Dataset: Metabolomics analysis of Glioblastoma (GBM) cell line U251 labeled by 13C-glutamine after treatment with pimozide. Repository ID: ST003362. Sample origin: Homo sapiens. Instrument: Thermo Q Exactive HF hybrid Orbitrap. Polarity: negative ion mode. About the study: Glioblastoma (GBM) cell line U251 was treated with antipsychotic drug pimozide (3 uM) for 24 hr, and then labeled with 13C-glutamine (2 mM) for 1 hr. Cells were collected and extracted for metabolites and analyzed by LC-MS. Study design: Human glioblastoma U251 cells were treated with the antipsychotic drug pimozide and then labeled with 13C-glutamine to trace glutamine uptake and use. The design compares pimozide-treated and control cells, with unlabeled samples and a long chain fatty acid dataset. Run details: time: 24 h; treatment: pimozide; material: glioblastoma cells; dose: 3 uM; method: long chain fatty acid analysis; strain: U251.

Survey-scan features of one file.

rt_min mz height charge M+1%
7.18 478.758 6.2e4 2 51
7.18 423.007 1.2e5 - -
7.18 269.140 6.8e4 - -
7.20 467.229 6.0e4 - -
7.22 223.134 2.5e5 - -
7.22 281.143 8.8e4 - -
7.24 431.099 1.8e5 1 28
7.26 353.048 1.5e5 - -
7.27 209.155 7.6e4 - -
7.27 526.362 1.3e5 1 32
7.27 323.151 1.2e5 - -
7.27 269.122 6.4e4 - -
7.29 375.167 1.5e5 - -
7.29 389.182 1.3e5 - -
7.29 613.395 1.2e5 1 35
7.30 271.155 6.2e4 - -
7.32 540.377 9.2e4 1 31
7.33 374.292 2.8e5 1 22
7.33 429.080 6.1e4 - -
7.33 360.276 2.6e5 - -
7.33 279.127 7.4e4 - -
7.35 265.158 1.0e5 - -
7.36 515.225 7.9e4 - -
7.37 440.206 1.2e5 1 24
7.39 307.156 2.2e5 1 20
7.41 356.171 6.3e4 - -
7.41 393.101 6.6e4 - -
7.41 298.174 8.5e4 - -
7.42 361.164 1.6e5 1 21
7.42 216.169 5.6e4 - -
7.43 221.155 2.2e5 1 16
7.43 282.207 5.6e4 - -
7.43 236.106 3.1e5 1 15
7.43 375.181 8.7e4 1 23
7.44 484.268 2.5e5 1 24
7.44 498.284 2.1e5 1 27
7.44 668.429 1.5e5 1 46
7.46 215.129 1.1e5 - -
7.46 213.150 3.1e5 1 14
7.46 299.187 8.4e4 - -
7.47 549.104 1.6e5 1 30
7.48 418.318 1.3e5 - -
7.48 404.302 1.4e5 1 27
7.49 354.088 6.6e4 - -
7.50 570.388 6.9e4 1 41
7.50 284.053 1.9e5 - -
7.52 356.997 9.5e4 - -
7.52 270.125 6.2e4 - -
7.52 488.238 1.3e5 1 31
7.52 636.375 1.2e5 1 34
7.52 329.197 9.0e4 - -
7.52 324.992 5.9e4 - -
7.53 376.251 2.4e5 - -
7.53 236.971 8.4e4 - -
7.53 363.009 6.9e4 - -
7.53 433.013 6.3e4 - -
7.53 412.218 1.9e5 - -
7.53 556.327 1.4e5 1 29
7.53 570.342 1.2e5 1 28
7.53 469.031 1.0e5 - -
7.53 287.013 8.8e4 - -
7.53 325.011 7.6e4 - -
7.53 298.995 6.2e4 - -
7.53 241.145 1.3e5 - -
7.53 320.998 9.7e4 - -
7.53 465.280 8.8e4 - -
7.53 256.986 7.6e4 - -
7.53 353.005 7.3e4 - -
7.53 462.262 6.0e4 - -
7.54 446.190 1.3e5 - -
7.54 472.223 1.0e5 - -
7.54 361.011 8.0e4 - -
7.54 389.004 6.4e4 - -
7.54 785.477 2.3e5 1 49
7.54 305.004 1.3e5 - -
7.54 749.501 8.0e4 1 56
7.54 423.259 6.1e4 - -
7.54 413.222 5.9e4 - -
7.54 493.183 3.4e5 1 28
7.54 197.155 1.3e5 - -
7.54 490.187 6.3e4 - -
7.55 464.277 3.3e5 - -
7.55 360.142 1.2e5 - -
7.55 319.020 5.7e4 - -
7.55 451.003 5.8e4 - -
7.55 313.011 5.6e4 - -
7.55 314.989 5.7e4 - -
7.55 296.998 8.6e4 - -
7.55 451.040 8.0e4 - -
7.55 307.020 6.1e4 - -
7.56 455.014 1.1e5 - -
7.56 593.131 1.1e5 1 37
7.56 437.025 1.0e5 - -
7.56 188.972 8.5e4 - -
7.56 300.992 9.3e4 - -
7.56 332.999 6.7e4 - -
7.56 220.961 8.8e4 - -
7.57 269.176 6.0e4 - -
7.57 465.019 6.6e4 - -
7.58 327.164 1.0e5 1 22
